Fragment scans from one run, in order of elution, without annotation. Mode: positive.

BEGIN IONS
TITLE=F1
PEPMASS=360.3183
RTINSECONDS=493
81.0032 1
91.0234 10
95.0560 2
98.0305 2
109.0722 2
115.0220 1
117.0452 3
119.0340 1
119.0587 47
120.0633 3
124.0488 1
125.1077 1
135.0913 2
137.0567 1
147.0936 2
150.0652 1
151.1190 1
152.0853 2
164.0877 1
166.0370 1
202.1351 1
223.1536 1
240.2508 12
268.2833 11
269.2898 1
292.2899 1
294.3015 1
303.2668 2
358.2776 2
358.3282 2
360.3185 100
END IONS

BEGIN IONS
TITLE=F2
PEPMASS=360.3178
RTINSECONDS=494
83.0533 2
91.0249 7
92.0277 1
95.0568 6
97.0732 3
98.0784 1
109.0724 2
111.0909 1
117.0430 5
119.0591 56
120.0621 4
124.0470 2
148.0938 1
151.1245 2
152.0846 2
193.1740 1
227.2181 2
240.2520 11
250.1999 1
263.2569 2
268.2867 12
269.2887 5
274.1035 1
289.2387 1
323.2801 1
358.2958 1
358.3172 2
360.3186 100
END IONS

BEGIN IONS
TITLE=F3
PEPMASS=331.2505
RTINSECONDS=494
81.0406 3
91.0245 28
95.0571 4
96.0592 3
99.0534 3
99.0865 3
119.0600 17
121.0768 6
137.0250 4
139.0899 3
143.0761 3
149.1103 4
163.1262 7
165.1403 3
175.1269 3
179.1469 3
181.1357 3
183.0454 6
183.0848 3
191.1627 4
199.1489 4
202.1539 4
212.2197 5
215.0895 3
237.1031 4
240.2524 61
241.2638 4
247.2296 4
265.2409 4
266.2079 3
271.2548 3
311.2829 27
312.3144 7
329.1408 9
329.2245 4
331.2497 100
END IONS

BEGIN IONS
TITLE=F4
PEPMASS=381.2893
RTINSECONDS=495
85.0707 1
111.0901 2
124.0510 1
124.9975 1
135.0932 1
137.0331 2
146.0343 1
147.0890 1
149.1093 1
159.0961 2
161.0838 1
161.1120 1
174.1012 2
179.0499 1
185.1132 1
191.0513 2
203.0005 1
203.1624 1
215.1552 1
222.0795 1
249.1287 1
251.1945 1
267.1059 1
268.2901 2
280.1830 1
285.2476 1
292.1444 1
323.2925 1
335.3405 1
336.3461 1
363.1382 1
372.1283 1
379.1734 1
379.2743 44
379.3625 6
381.2899 100
END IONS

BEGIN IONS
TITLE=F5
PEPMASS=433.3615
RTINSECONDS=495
81.0391 5
83.0542 5
95.0564 6
123.0538 8
125.1049 4
135.0555 8
137.1083 4
145.0765 4
151.0518 99
152.0593 8
163.0873 5
164.0614 15
165.0663 3
177.0720 16
178.0739 5
187.0935 6
189.0728 6
189.1091 6
191.0875 85
192.0908 11
205.1057 23
206.1072 6
219.1216 4
295.2859 32
296.2955 6
387.3156 4
397.3415 7
414.3470 7
415.1426 5
415.3513 100
416.3537 34
417.3494 7
431.1746 24
431.3081 9
431.3451 9
433.3587 34
END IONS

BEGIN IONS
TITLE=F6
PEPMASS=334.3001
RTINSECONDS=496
76.8834 1
81.0394 4
83.0543 2
91.0237 3
93.0406 2
95.0563 2
97.0695 1
99.0886 1
100.0477 1
107.0195 1
107.0595 1
109.0737 2
119.0591 2
121.0346 1
121.0730 1
126.0645 1
135.0912 1
137.1092 2
139.0869 1
140.0814 1
149.0712 1
184.0490 1
193.1800 1
210.2054 1
223.1880 1
240.2568 8
241.2569 1
261.2056 2
268.2849 1
278.2344 2
293.2820 1
321.2994 1
332.2483 2
332.2807 1
332.3212 30
334.3003 100
END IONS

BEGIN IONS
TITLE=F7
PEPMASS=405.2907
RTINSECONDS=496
109.0733 1
120.0545 1
121.0782 1
123.0165 1
124.9948 1
126.0090 1
131.0597 1
133.0786 1
138.0266 1
149.1097 1
150.0689 1
171.0941 1
181.0011 1
181.0673 1
201.1444 1
211.0726 1
213.0946 1
214.1481 1
225.1331 1
255.1052 1
257.1766 1
281.1187 1
307.2694 1
316.2847 1
319.0539 1
331.1259 1
335.1570 1
347.1353 1
383.3774 1
385.3444 1
389.1071 1
397.7816 1
403.1834 3
403.2669 3
403.3390 1
405.2917 100
END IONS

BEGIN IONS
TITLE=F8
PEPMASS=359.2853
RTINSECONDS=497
81.0378 3
91.0256 24
95.0532 8
109.0740 9
119.0587 100
120.0643 4
121.0750 5
122.0809 3
135.0923 11
149.1099 12
163.1280 5
181.1044 4
189.1059 4
192.0855 2
195.1202 4
205.1449 3
235.1540 3
240.2526 15
241.2602 4
247.1562 4
249.1696 6
263.1872 3
264.1902 3
268.2882 22
269.2872 6
289.2061 3
303.2192 3
323.2622 5
340.3132 3
341.2794 3
342.2779 4
357.1348 3
357.1674 4
357.2624 3
357.3107 7
359.2856 37
END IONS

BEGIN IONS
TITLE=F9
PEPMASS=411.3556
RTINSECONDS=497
81.0379 9
97.0348 7
107.0573 6
109.0724 18
119.0587 7
121.0738 14
123.0955 6
124.0968 6
133.0740 6
135.0905 10
149.1107 12
151.0520 100
152.0573 10
161.1153 12
163.1260 26
164.1288 6
165.0678 6
175.1277 12
177.0679 6
177.1439 9
187.1280 9
189.0752 12
189.1442 11
191.0858 23
191.1612 6
203.1643 13
205.1029 11
215.1625 12
217.1774 11
229.1774 7
393.3384 9
409.1749 8
409.2180 12
409.3063 18
409.3701 14
411.3549 67
END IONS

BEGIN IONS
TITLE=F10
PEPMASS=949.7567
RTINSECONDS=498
135.0925 5
149.1114 3
151.1256 3
153.0676 2
163.1266 4
165.1060 3
169.1049 3
177.1464 4
181.1020 4
195.1171 4
205.1398 4
205.1849 2
209.1348 10
217.1770 2
235.1575 3
245.2091 3
249.1719 3
250.1701 3
259.1926 3
259.2301 2
263.1870 5
264.1895 3
303.2183 2
323.2611 4
341.2740 13
359.2850 100
360.2888 25
361.2910 4
378.3243 3
489.2728 2
838.6698 2
945.6243 2
946.6791 3
947.6642 2
947.7253 3
END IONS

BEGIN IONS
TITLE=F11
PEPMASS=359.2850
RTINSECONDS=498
81.0402 6
83.0552 7
85.0345 5
91.0231 27
92.0273 5
95.0555 6
101.0336 3
109.0740 10
112.0118 4
115.0271 4
119.0585 100
120.0621 12
127.0470 6
135.0947 9
137.1080 4
147.0926 5
149.1087 7
161.1131 5
165.1407 4
175.1254 3
177.1446 12
187.1347 4
191.1603 6
203.1621 3
209.1312 5
217.1778 4
237.1493 3
240.2523 28
249.1686 5
263.1986 3
268.2859 46
269.2888 7
341.2694 3
357.1430 4
357.3211 22
359.2872 43
END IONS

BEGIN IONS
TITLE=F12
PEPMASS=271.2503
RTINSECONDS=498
83.0174 6
85.0688 8
89.0285 4
95.0536 7
97.0348 5
97.0712 4
99.0520 3
99.0869 3
103.0477 5
107.0531 3
109.0724 3
111.0552 3
111.0866 10
113.1045 3
135.0882 3
137.1096 3
173.1340 4
177.1071 2
185.1091 3
187.1526 3
188.1454 3
205.1892 4
209.1273 3
210.1072 4
217.1698 4
228.2018 3
243.2163 100
244.2184 12
245.2209 3
253.1317 4
254.2558 6
256.2492 3
261.2220 16
262.2294 3
269.2475 3
271.2472 29
END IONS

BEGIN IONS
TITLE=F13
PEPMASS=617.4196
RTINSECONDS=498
119.0590 17
123.0931 15
175.0548 15
185.9285 18
212.8964 34
225.9118 22
227.9082 14
228.8955 19
243.9255 18
245.9249 15
250.8967 15
257.1407 70
258.1429 16
268.9748 15
269.9254 27
269.9870 14
274.9106 16
285.1333 30
317.1634 100
318.1642 18
329.9469 16
334.2322 38
349.9523 19
351.9515 22
352.9300 15
372.2551 17
413.9762 19
455.9781 44
475.9908 44
477.9829 20
540.0010 57
557.4019 16
558.0141 36
600.4659 26
615.4536 40
617.4142 38
END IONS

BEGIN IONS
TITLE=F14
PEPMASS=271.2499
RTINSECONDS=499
85.0702 16
97.0723 6
103.0451 9
107.0558 4
117.0624 4
123.0905 4
131.0809 4
135.0921 4
136.0944 3
139.0868 3
141.0643 3
149.1089 2
163.0581 4
172.0701 3
173.1297 4
182.0496 3
186.1316 4
187.1479 2
195.0595 3
197.0578 3
201.0709 2
201.1606 3
213.0557 2
226.2328 3
229.1929 3
240.0012 3
241.2723 3
243.1859 3
243.2167 100
244.2179 15
254.2352 3
254.2705 7
261.2300 14
262.2286 2
269.2463 3
271.2474 47
END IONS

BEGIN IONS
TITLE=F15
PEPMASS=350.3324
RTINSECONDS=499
83.0536 1
87.0714 1
95.0372 2
95.0568 1
98.0309 1
111.0916 2
112.0494 4
123.0164 2
127.0753 1
133.0777 1
135.0650 1
135.0929 1
140.0879 1
147.8513 2
154.0994 1
156.1159 2
159.0941 1
177.0376 1
181.0774 1
182.1313 1
196.1519 2
197.1354 1
237.0924 2
282.2975 1
283.3043 1
291.1483 1
293.2687 1
304.2869 1
305.1388 1
306.2691 1
324.3204 1
334.2284 1
340.8195 1
348.2596 2
348.3138 15
350.3333 100
END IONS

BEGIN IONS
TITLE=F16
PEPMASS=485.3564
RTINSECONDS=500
81.0394 4
84.9962 6
93.0275 2
123.0897 1
136.0264 2
144.0723 1
154.9853 1
158.1101 1
177.0712 1
180.0608 2
194.0735 1
195.0826 3
201.1419 2
206.0652 1
210.0849 1
215.0518 1
219.0453 1
237.1371 2
254.0903 1
267.1099 3
279.1056 1
279.1464 1
314.2718 2
324.1417 1
327.2608 2
339.2371 2
339.2759 1
369.2734 2
423.2164 1
426.3739 2
446.2286 2
469.3744 1
483.2256 3
483.3423 3
483.3909 3
485.3571 100
END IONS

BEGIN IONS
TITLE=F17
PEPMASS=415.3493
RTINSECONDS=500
80.9154 2
83.0539 3
84.0558 3
95.0571 4
97.0723 2
111.0888 4
113.0673 3
123.0535 4
125.1055 7
145.0787 3
151.0534 100
152.0525 8
153.0588 2
164.0871 3
166.0728 4
176.0600 5
177.0728 10
178.0768 5
179.0667 3
179.1299 3
191.0859 25
195.0775 4
205.1021 6
219.1207 3
241.1784 3
250.1359 3
263.2189 2
264.2253 2
265.2404 4
287.0999 3
355.2653 4
397.3402 3
399.3734 3
413.2574 3
413.3590 6
415.3508 15
END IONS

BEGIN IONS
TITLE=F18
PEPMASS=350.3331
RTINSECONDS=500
83.0524 1
86.0665 2
88.0815 1
111.0893 2
112.0492 6
121.0807 2
124.0492 1
124.9933 1
133.0786 1
135.0928 3
136.0542 1
137.0685 1
137.1076 2
149.0471 1
154.0987 3
164.0561 1
177.0704 4
180.1161 1
191.0462 1
210.1670 1
211.0457 1
216.9939 1
221.0507 1
236.1293 2
273.2180 2
284.2740 1
288.9733 1
291.1309 1
293.1226 3
295.1404 1
305.2870 1
315.1692 1
333.3214 1
348.1475 1
348.3165 27
350.3313 100
END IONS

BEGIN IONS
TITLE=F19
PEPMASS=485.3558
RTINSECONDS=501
84.9958 3
131.0286 1
162.0696 2
165.0716 2
168.0358 1
178.1473 1
179.0486 1
198.1111 1
199.0580 2
200.0188 1
203.1595 1
206.0617 1
208.0264 1
217.1117 2
241.1779 1
249.1344 1
269.1435 1
280.9209 1
309.2805 1
341.2345 4
342.2328 1
354.1980 2
354.3274 1
357.2682 2
364.2205 1
467.3556 2
470.2435 1
471.3133 2
471.3766 1
482.2378 2
482.4071 4
483.2086 3
483.2487 3
483.3418 7
483.3939 2
485.3554 100
END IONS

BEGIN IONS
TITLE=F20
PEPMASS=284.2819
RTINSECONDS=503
83.0590 4
88.0442 4
99.0120 3
102.0603 2
107.0626 3
109.0753 3
113.1049 2
119.0565 3
121.0362 3
123.0149 3
123.0913 3
124.0670 5
133.0753 2
137.1084 2
142.0102 3
143.0164 3
156.1261 3
159.0123 3
159.0429 3
167.0791 3
169.0794 3
172.1033 3
185.0662 3
203.1570 2
209.0604 6
211.1974 3
217.2492 3
220.1213 2
249.1755 2
257.2393 4
267.1096 5
267.1867 3
268.1905 2
282.2546 3
282.2812 3
284.2815 100
END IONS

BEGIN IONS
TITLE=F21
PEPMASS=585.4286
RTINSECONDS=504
95.0556 20
107.0576 16
109.0735 34
119.0592 29
121.0745 26
123.0156 20
133.0763 57
135.0564 15
135.0931 15
145.0785 30
157.0816 32
159.0943 25
160.1066 16
161.1105 17
165.0703 22
173.1121 27
175.1243 21
182.0898 15
183.0970 23
195.0945 17
209.1155 23
210.1223 21
211.1303 15
221.1389 38
259.1909 18
283.1968 18
351.2605 20
352.2331 32
438.2972 15
504.3591 91
505.3553 66
567.4277 20
568.4249 20
583.2833 16
583.4223 30
585.4272 100
END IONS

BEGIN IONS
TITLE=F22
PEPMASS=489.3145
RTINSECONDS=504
104.0221 3
118.0591 4
135.0543 5
152.0619 3
157.0678 3
161.0784 3
165.0705 28
166.0662 4
169.0413 4
178.0415 3
188.0663 3
195.0876 4
202.0401 4
204.1196 3
208.0799 4
248.1694 3
264.1630 4
287.0820 3
313.2049 3
319.1338 5
333.2237 3
371.1611 3
375.2201 6
383.3384 6
429.2919 7
429.3699 7
430.2939 6
442.4353 3
472.4368 3
486.2357 4
486.3650 4
486.4377 3
487.3042 4
487.3411 8
487.4105 23
489.3147 100
END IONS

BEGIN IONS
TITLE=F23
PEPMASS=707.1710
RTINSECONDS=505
128.0520 1
143.0625 1
147.0914 1
161.1124 1
207.0163 2
223.0501 1
255.1896 1
266.9903 1
281.0344 2
282.0379 1
303.1419 3
309.2437 2
355.2530 1
356.0647 1
357.0562 2
357.2827 1
361.0265 1
371.0915 3
372.0998 1
373.0914 4
403.1775 1
409.3002 1
412.2782 2
414.3047 2
430.2856 3
447.1107 3
448.1191 1
692.5582 7
693.5735 3
703.5305 4
704.5123 5
704.5690 3
705.3326 2
705.4987 4
705.5394 5
707.1716 100
END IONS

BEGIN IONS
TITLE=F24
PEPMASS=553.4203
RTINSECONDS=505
93.0387 11
95.0548 16
105.0431 9
107.0583 12
109.0748 12
119.0594 33
121.0748 18
123.0897 8
131.0609 12
133.0748 9
135.0929 15
136.0978 7
143.0650 7
145.0778 29
147.0945 13
157.0779 13
161.1085 6
167.0644 6
171.0955 7
173.1115 8
175.1289 35
183.0954 9
193.0818 6
197.1121 13
201.1446 12
207.0941 7
209.0598 7
209.1136 10
285.2087 10
415.2809 10
550.6261 51
551.2578 10
551.3173 8
551.4256 28
551.6277 30
553.4228 100
END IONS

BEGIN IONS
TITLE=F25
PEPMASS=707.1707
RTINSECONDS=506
123.0156 1
158.0570 1
207.0173 1
223.0471 1
255.1973 1
284.9969 1
299.0554 1
303.1448 1
337.2422 2
339.2581 1
343.0083 1
355.2538 1
357.0606 2
361.0183 1
371.0930 3
372.0948 3
373.0898 3
409.3146 1
412.2760 2
429.0923 1
430.2960 1
431.0796 1
446.1208 2
447.1222 1
448.1206 1
692.5645 3
693.5532 1
703.3737 1
703.5363 3
704.4093 1
704.5228 2
705.3701 1
705.4249 1
705.5205 2
705.5682 1
707.1704 100
END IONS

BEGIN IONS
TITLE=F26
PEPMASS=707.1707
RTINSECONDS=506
149.0218 2
171.0927 2
207.0112 2
208.0175 2
223.0475 2
225.0447 2
256.2132 2
265.0077 2
266.9945 2
281.0389 4
283.0379 3
299.0430 2
307.1420 2
329.1536 2
337.2435 5
351.1762 2
355.0621 3
356.0511 2
356.2545 2
357.0606 4
371.0945 3
372.1067 3
373.0858 2
412.2737 4
426.2605 4
430.2915 2
431.0818 3
445.1159 2
446.1149 2
690.5430 2
692.5627 11
703.5485 2
704.5208 3
705.4035 2
705.5532 4
707.1706 100
END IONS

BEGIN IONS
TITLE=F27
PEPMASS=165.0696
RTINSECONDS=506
77.0055 6
83.0297 5
84.0487 5
102.0667 6
107.0321 2
109.0707 5
122.0504 6
124.0600 23
125.0498 5
131.0223 4
137.0725 9
154.9792 6
165.0699 100
END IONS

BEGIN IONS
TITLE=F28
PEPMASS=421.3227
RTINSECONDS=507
79.0250 8
98.9534 10
105.0395 6
119.0649 6
120.0625 5
124.0585 5
125.0699 5
126.9912 5
135.0892 7
154.0864 7
154.9911 15
156.1500 5
161.1085 5
165.0704 22
176.9830 7
183.0211 34
186.0471 6
207.1208 5
211.0756 6
247.0805 6
250.1079 6
259.1976 6
265.0833 5
271.0808 6
293.1249 5
296.2883 5
312.3513 5
333.1979 5
345.2730 5
362.3154 6
377.2158 5
412.3596 5
419.1757 7
419.3524 5
419.4006 7
421.3215 100
END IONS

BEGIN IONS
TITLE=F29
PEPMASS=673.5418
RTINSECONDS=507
109.0730 6
121.0767 6
133.0781 6
145.0762 6
147.0926 5
158.0800 5
163.1270 7
187.1278 5
193.1419 5
195.1192 9
199.1325 5
201.1547 5
209.1086 5
213.1495 6
215.1614 6
244.1992 5
245.2105 5
261.1697 12
263.2199 5
266.2469 5
279.2215 19
281.2361 20
309.2448 9
321.2440 6
337.2396 9
339.2572 5
355.2530 25
356.2574 10
357.2707 100
358.2734 23
359.2854 7
366.3333 5
373.2649 18
637.5238 10
670.5011 5
671.4854 24
END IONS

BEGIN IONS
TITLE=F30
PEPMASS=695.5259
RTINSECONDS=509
123.0163 3
135.0902 2
136.0934 2
145.0789 4
147.0931 2
155.0637 3
181.0659 2
209.0624 2
209.1361 2
221.0949 3
255.1989 3
271.1976 2
283.2374 3
311.2779 2
319.2279 3
324.1395 2
337.2226 6
340.2535 3
395.2547 4
409.2388 3
412.2760 14
414.2955 11
415.2992 8
439.3640 3
524.4995 4
525.4983 3
552.5306 8
553.5428 2
558.9823 2
692.5086 4
692.5607 4
693.3422 4
693.4377 4
693.5132 20
693.5787 4
695.5250 100
END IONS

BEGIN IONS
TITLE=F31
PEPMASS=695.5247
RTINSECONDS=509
99.0520 1
111.0881 1
161.1091 1
165.0637 1
173.0771 1
175.1286 2
177.1102 1
184.0999 1
187.1287 1
203.1247 1
215.1329 1
249.1716 1
250.1292 1
255.1954 2
269.0970 1
280.2548 1
295.1418 1
324.2377 1
325.1081 1
337.2272 4
339.2604 1
395.2475 2
397.2150 1
397.2589 2
399.3103 1
412.2768 2
414.2935 6
415.2997 3
634.5176 2
657.4172 1
692.4590 1
692.5081 2
693.2968 1
693.5034 5
693.5799 2
695.5235 100
END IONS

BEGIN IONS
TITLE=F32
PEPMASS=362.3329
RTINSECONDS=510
79.0207 1
81.0014 1
81.0379 2
83.0539 1
91.0240 3
93.0397 1
95.0567 1
97.0719 1
109.0731 1
111.0877 1
119.0595 3
121.0721 1
123.0909 1
140.0819 1
154.0971 1
194.1423 1
239.9676 1
261.2403 1
268.2850 4
269.2932 1
289.2354 1
290.2587 1
294.3069 1
306.2740 1
308.2799 2
334.3365 1
360.3533 20
362.3330 100
END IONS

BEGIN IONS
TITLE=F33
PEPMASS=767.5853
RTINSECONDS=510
133.0757 2
149.1088 2
175.1269 4
177.1056 2
201.1439 4
215.1626 4
221.1369 3
247.1533 3
255.1971 4
261.1699 3
321.2469 3
339.2575 9
357.2695 100
358.2726 25
359.2787 4
375.2825 6
712.5816 4
713.5510 6
714.5549 3
731.5626 7
732.5634 2
749.5723 6
750.5820 5
751.5850 2
767.5811 12
END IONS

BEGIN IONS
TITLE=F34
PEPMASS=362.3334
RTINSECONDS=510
79.0212 1
81.0013 1
81.0385 2
83.0537 1
85.0725 1
91.0238 2
95.0548 1
97.0721 1
119.0589 2
121.0734 1
128.0795 1
268.2848 2
308.2838 1
360.2970 1
360.3531 18
362.3333 100
END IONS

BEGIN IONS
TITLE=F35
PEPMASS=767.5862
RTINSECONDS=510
133.0787 3
135.0921 3
149.1102 4
161.1110 2
163.1253 3
173.1116 2
175.1289 2
195.1204 3
201.1464 4
203.1599 2
211.1296 2
215.1619 5
235.1536 4
247.1526 6
255.1954 4
261.1711 3
275.1862 3
321.2480 2
339.2591 8
340.2633 2
357.2704 100
358.2729 27
359.2789 3
375.2851 4
712.5881 3
713.5558 5
714.5488 2
731.5644 10
732.5679 6
749.5800 8
750.5745 8
765.5513 3
767.5847 11
END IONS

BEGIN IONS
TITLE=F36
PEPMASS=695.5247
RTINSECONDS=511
109.0725 1
135.1104 1
140.0430 1
147.0890 1
190.8950 1
197.0609 1
251.1171 1
257.1810 1
279.2240 1
290.1496 1
319.2246 1
321.2290 1
323.2376 1
337.2260 4
338.2261 1
353.1440 1
392.3084 1
395.2465 1
395.2924 1
412.2756 2
413.2803 1
414.2923 4
419.3078 1
422.3317 1
524.4990 1
525.5045 1
634.5119 1
659.4131 1
667.3115 1
679.5794 1
692.5228 2
693.3311 1
693.4236 1
693.5069 6
693.5618 1
695.5231 100
END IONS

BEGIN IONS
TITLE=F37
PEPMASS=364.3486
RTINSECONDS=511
79.0239 1
81.0025 2
81.0385 1
83.0546 1
95.0582 1
107.0568 1
109.0753 1
123.0900 1
128.0807 1
140.0816 1
142.0958 1
154.1018 1
180.1208 1
296.3185 1
306.2686 1
308.2779 2
362.2850 1
362.3328 25
364.3490 100
END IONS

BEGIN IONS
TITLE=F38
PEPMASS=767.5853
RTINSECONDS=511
121.0771 3
133.0784 3
135.0910 4
145.0756 3
147.0948 4
161.1109 6
175.1246 3
181.1041 3
189.1067 2
189.1415 2
195.1186 4
203.1619 3
215.1631 4
221.1363 3
235.1544 2
247.1530 5
255.1950 7
261.1684 2
275.1858 4
321.1598 3
321.2476 5
339.2564 8
357.2711 100
358.2737 24
359.2812 5
375.2824 3
712.5880 7
713.5513 7
731.5651 9
732.5640 5
749.5761 12
750.5752 7
751.5911 2
765.5637 3
765.6214 2
767.5864 13
END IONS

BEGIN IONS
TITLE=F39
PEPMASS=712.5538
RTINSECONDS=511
107.0576 3
135.0927 5
147.0930 3
149.1098 4
158.0589 3
175.1282 3
185.1105 2
187.1284 3
199.1294 4
211.1304 5
213.1509 2
215.1606 2
229.1418 2
252.1443 2
255.1975 4
292.1732 2
303.1479 3
305.1648 4
307.1788 3
321.2443 6
339.2578 12
340.2606 3
412.2792 3
414.2946 100
415.2979 25
416.3037 3
692.5613 3
693.5613 2
694.5433 5
695.5695 3
696.5764 3
709.1677 3
710.4971 4
710.5378 4
710.5712 4
712.5521 4
END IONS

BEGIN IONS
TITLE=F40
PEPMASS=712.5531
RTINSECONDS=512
121.0752 3
133.0775 2
135.0916 3
149.1102 3
158.0580 3
161.1125 3
185.1121 3
201.1475 3
215.1628 4
229.1439 4
305.1597 3
321.2436 4
339.2588 10
340.2614 4
412.2783 2
414.2940 100
415.2974 28
416.3050 6
554.5198 3
692.5605 4
693.5653 3
694.5430 7
695.5482 4
696.5517 2
709.1754 2
710.5010 4
710.5800 2
712.5470 4
END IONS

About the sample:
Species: Homo sapiens
Acquired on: maXis
Study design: Evaluation of a fecal sampling kit by LC-MS, comparing swab storage solutions of 95% versus 100% ethanol. Kit components (swabs, solutions) and solvents were run as blanks alongside human fecal swab samples.
Treatment: storage in 100% ethanol
Material: feces on swab
Project: 20200205 FecalKit LCMS Evaluation
